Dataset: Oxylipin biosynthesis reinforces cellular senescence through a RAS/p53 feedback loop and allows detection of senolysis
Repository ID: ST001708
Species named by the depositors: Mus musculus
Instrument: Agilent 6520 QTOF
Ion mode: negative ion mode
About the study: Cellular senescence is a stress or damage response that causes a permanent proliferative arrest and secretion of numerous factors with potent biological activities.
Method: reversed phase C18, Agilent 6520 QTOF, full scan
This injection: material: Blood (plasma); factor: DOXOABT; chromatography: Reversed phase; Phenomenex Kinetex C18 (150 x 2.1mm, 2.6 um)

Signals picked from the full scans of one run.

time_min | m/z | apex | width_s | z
30.80 | 87.009 | 9.5e3 | 383 | -
30.80 | 221.152 | 3.4e3 | 6 | -
30.82 | 655.423 | 1.1e4 | 64 | -
30.82 | 847.682 | 4.5e3 | 21 | -
30.82 | 362.940 | 4.0e3 | 49 | -
30.82 | 755.556 | 3.7e3 | 32 | -
30.82 | 805.648 | 3.6e3 | 10 | -
30.85 | 153.091 | 4.8e3 | 89 | -
30.87 | 704.596 | 5.7e3 | 130 | -
30.87 | 846.680 | 5.0e3 | 57 | -
30.87 | 213.149 | 4.2e3 | 12 | -
30.87 | 823.658 | 3.4e3 | 23 | -
30.88 | 451.438 | 3.7e3 | 9 | -
30.88 | 591.539 | 3.5e3 | 10 | -
30.90 | 451.445 | 4.2e3 | 38 | -
30.92 | 702.596 | 2.8e4 | 73 | -
30.92 | 878.503 | 1.0e4 | 315 | -
30.92 | 199.168 | 5.5e3 | 48 | -
30.92 | 491.357 | 3.8e3 | 18 | -
30.92 | 875.709 | 3.7e3 | 15 | -
30.92 | 891.743 | 3.7e3 | 41 | -
30.92 | 693.592 | 3.7e3 | 9 | -
30.92 | 695.593 | 3.5e3 | 18 | -
30.95 | 730.594 | 4.6e3 | 25 | -
30.95 | 577.535 | 3.8e3 | 27 | -
30.97 | 774.635 | 1.7e4 | 47 | -
30.97 | 796.412 | 1.5e4 | 321 | -
30.97 | 757.608 | 5.3e3 | 24 | -
30.97 | 905.726 | 3.5e3 | 4 | -
31.00 | 155.070 | 4.7e3 | 155 | -
31.00 | 155.105 | 4.4e3 | 130 | -
31.02 | 775.640 | 1.1e4 | 252 | -
31.02 | 777.662 | 5.0e3 | 119 | -
31.02 | 679.582 | 4.1e3 | 12 | -
31.02 | 793.647 | 3.9e3 | 24 | -
31.02 | 663.599 | 3.9e3 | 13 | -
31.02 | 832.486 | 3.6e3 | 67 | -
31.02 | 849.677 | 3.5e3 | 13 | -
31.03 | 593.529 | 4.7e3 | 24 | -
31.08 | 110.986 | 4.8e3 | 193 | -
31.08 | 845.693 | 4.0e3 | 21 | -
31.08 | 339.324 | 3.9e3 | 15 | -
31.10 | 127.073 | 5.7e3 | 271 | -
31.12 | 805.456 | 5.9e3 | 310 | -
31.12 | 879.512 | 5.6e3 | 258 | -
31.12 | 213.147 | 4.5e3 | 69 | -
31.12 | 680.603 | 3.9e3 | 49 | -
31.12 | 693.602 | 3.9e3 | 9 | -
31.12 | 805.662 | 3.7e3 | 27 | -
31.14 | 803.615 | 4.8e3 | 36 | -
31.14 | 748.637 | 3.6e3 | 32 | -
31.15 | 563.530 | 5.4e3 | 139 | -
31.17 | 850.471 | 2.6e4 | 321 | -
31.17 | 845.677 | 7.3e3 | 267 | -
31.17 | 797.418 | 4.6e3 | 306 | -
31.17 | 669.545 | 4.3e3 | 15 | -
31.17 | 593.522 | 3.8e3 | 15 | 1
31.17 | 779.663 | 3.8e3 | 18 | -
31.17 | 875.713 | 3.7e3 | 15 | -
31.17 | 949.744 | 3.4e3 | 29 | -
31.22 | 863.714 | 3.4e3 | 12 | -
31.22 | 708.628 | 3.4e3 | 33 | -
31.24 | 549.521 | 4.2e3 | 42 | -
31.25 | 395.385 | 7.4e3 | 203 | -
31.25 | 451.438 | 3.7e3 | 7 | -
31.27 | 847.690 | 4.6e3 | 49 | 1
31.32 | 1035.987 | 1.1e4 | 35 | -
31.32 | 763.673 | 3.8e3 | 9 | -
31.32 | 779.636 | 3.5e3 | 18 | -
31.32 | 793.651 | 3.4e3 | 15 | -
31.34 | 633.589 | 4.5e3 | 69 | -
31.34 | 157.084 | 3.7e3 | 24 | -
31.37 | 1033.988 | 2.6e5 | 22 | -
31.37 | 694.627 | 5.7e3 | 237 | -
31.37 | 963.751 | 3.5e3 | 12 | -
31.37 | 663.595 | 3.4e3 | 21 | -
31.40 | 195.134 | 3.6e3 | 24 | -
31.42 | 819.682 | 3.7e3 | 14 | -
31.46 | 381.369 | 5.2e3 | 78 | -
31.46 | 451.442 | 3.8e3 | 31 | -
31.49 | 591.555 | 4.5e3 | 60 | 1
31.49 | 771.650 | 3.5e3 | 159 | -
31.51 | 803.611 | 4.9e3 | 24 | -
31.51 | 153.088 | 4.1e3 | 11 | -
31.52 | 657.558 | 2.3e4 | 64 | 1
31.52 | 907.543 | 3.9e3 | 27 | -
31.52 | 875.715 | 3.9e3 | 88 | -
31.52 | 891.731 | 3.6e3 | 24 | -
31.54 | 127.040 | 1.1e4 | 312 | -
31.54 | 169.087 | 4.5e3 | 81 | -
31.56 | 141.055 | 5.0e3 | 301 | -
31.57 | 680.596 | 3.6e3 | 6 | -
31.57 | 693.603 | 3.5e3 | 5 | -
31.61 | 728.594 | 2.6e4 | 155 | -
31.66 | 489.326 | 4.0e4 | 58 | -
31.66 | 549.520 | 4.1e3 | 102 | -
31.67 | 852.477 | 4.4e3 | 85 | -
31.67 | 680.604 | 3.6e3 | 14 | -
31.67 | 807.655 | 3.6e3 | 25 | -
31.67 | 621.483 | 3.6e3 | 27 | -
31.71 | 642.575 | 2.3e4 | 251 | 1
31.71 | 115.075 | 8.0e3 | 291 | -
31.72 | 701.593 | 4.8e4 | 315 | -
31.72 | 826.403 | 4.5e3 | 121 | -
31.72 | 793.668 | 3.5e3 | 57 | -
31.74 | 465.454 | 3.9e3 | 19 | -
31.74 | 791.682 | 3.4e3 | 40 | 1
31.76 | 649.603 | 3.9e3 | 24 | -
31.78 | 641.559 | 9.5e3 | 318 | -
31.78 | 757.613 | 4.6e3 | 7 | -
31.78 | 763.670 | 4.2e3 | 34 | -
31.78 | 451.448 | 4.1e3 | 12 | -
31.78 | 693.590 | 3.6e3 | 14 | -
31.79 | 329.287 | 8.4e3 | 291 | -
31.79 | 803.612 | 4.6e3 | 8 | -
31.81 | 577.542 | 5.1e3 | 59 | -
31.81 | 803.624 | 3.8e3 | 9 | -
31.83 | 743.623 | 2.8e5 | 299 | -
31.83 | 776.418 | 1.4e4 | 321 | -
31.83 | 877.739 | 3.6e3 | 12 | 1
31.86 | 699.560 | 1.4e4 | 295 | -
31.86 | 701.567 | 4.8e3 | 185 | -
31.88 | 846.680 | 5.1e3 | 91 | -
31.88 | 677.611 | 4.7e3 | 101 | 1
31.88 | 491.356 | 3.9e3 | 61 | -
31.88 | 390.310 | 3.6e3 | 185 | -
31.89 | 845.691 | 4.2e3 | 27 | -
31.93 | 747.634 | 1.0e4 | 163 | -
31.93 | 935.576 | 5.4e3 | 85 | -
31.93 | 819.688 | 3.4e3 | 21 | -
31.94 | 675.629 | 1.5e4 | 60 | -
31.96 | 641.573 | 4.4e4 | 312 | -
31.96 | 727.591 | 4.2e4 | 312 | -
31.98 | 745.626 | 8.2e4 | 303 | -
31.98 | 389.306 | 1.1e4 | 276 | -
31.98 | 213.147 | 4.8e3 | 26 | -
31.98 | 285.032 | 4.1e3 | 345 | -
31.98 | 805.664 | 3.8e3 | 28 | -
31.99 | 676.632 | 7.6e3 | 62 | -
31.99 | 748.640 | 3.8e3 | 58 | -
32.03 | 744.625 | 1.8e5 | 299 | -
32.03 | 746.627 | 2.9e4 | 299 | -
32.03 | 487.399 | 7.3e3 | 48 | -
32.03 | 186.103 | 5.6e3 | 88 | -
32.03 | 199.166 | 4.8e3 | 39 | -
32.03 | 791.664 | 3.9e3 | 67 | -
32.03 | 321.175 | 3.8e3 | 35 | -
32.03 | 679.591 | 3.8e3 | 26 | -
32.03 | 627.499 | 3.7e3 | 12 | -
32.06 | 747.641 | 7.8e3 | 55 | -
32.06 | 451.447 | 3.9e3 | 38 | -
32.08 | 774.636 | 1.4e4 | 11 | -
32.08 | 907.541 | 3.5e3 | 12 | -
32.13 | 705.597 | 3.9e3 | 30 | -
32.16 | 507.477 | 6.6e3 | 89 | -
32.20 | 490.328 | 1.7e4 | 303 | -
32.21 | 700.562 | 7.7e3 | 269 | -
32.21 | 153.091 | 4.1e3 | 40 | -
32.21 | 381.362 | 3.5e3 | 19 | -
32.23 | 1035.989 | 1.2e4 | 32 | -
32.23 | 777.424 | 6.6e3 | 330 | -
32.23 | 677.610 | 4.8e3 | 47 | -
32.23 | 757.605 | 4.5e3 | 40 | 1
32.23 | 390.310 | 3.8e3 | 64 | -
32.26 | 114.991 | 4.0e3 | 92 | -
32.26 | 423.406 | 3.6e3 | 14 | -
32.28 | 684.585 | 9.0e3 | 242 | -
32.28 | 707.626 | 6.5e3 | 63 | -
32.28 | 791.669 | 3.8e3 | 35 | -
32.30 | 141.051 | 4.0e3 | 9 | -
32.31 | 803.625 | 3.9e3 | 12 | -
32.33 | 763.681 | 3.5e3 | 54 | -
32.33 | 465.458 | 3.4e3 | 21 | -
32.36 | 761.688 | 4.8e3 | 76 | -
32.38 | 774.636 | 1.4e4 | 22 | -
32.38 | 704.597 | 5.1e3 | 29 | -
32.43 | 199.168 | 5.0e3 | 26 | -
32.43 | 658.557 | 4.2e3 | 45 | -
32.43 | 793.655 | 3.4e3 | 22 | -
32.48 | 683.582 | 2.0e4 | 239 | -
32.48 | 681.570 | 6.9e3 | 37 | -
32.48 | 693.595 | 3.5e3 | 22 | -
32.50 | 199.163 | 4.2e3 | 15 | -
32.50 | 145.052 | 3.5e3 | 131 | -
32.52 | 155.071 | 3.8e3 | 27 | -
32.53 | 776.643 | 3.4e3 | 31 | -
32.55 | 451.442 | 3.7e3 | 37 | 1
32.57 | 730.598 | 4.8e3 | 8 | -
32.58 | 847.690 | 4.5e3 | 18 | 1
32.63 | 669.543 | 3.6e3 | 21 | -
32.68 | 1033.988 | 2.8e5 | 24 | 1
32.68 | 340.330 | 8.5e3 | 55 | -
32.73 | 339.326 | 3.5e4 | 56 | -
32.73 | 384.935 | 5.9e3 | 54 | -
32.73 | 663.616 | 4.7e3 | 57 | -
32.73 | 642.565 | 4.4e3 | 21 | -
32.77 | 125.095 | 3.7e3 | 361 | -
32.79 | 199.164 | 4.0e3 | 18 | -
32.84 | 847.698 | 4.0e3 | 10 | -
32.84 | 852.478 | 3.8e3 | 21 | -
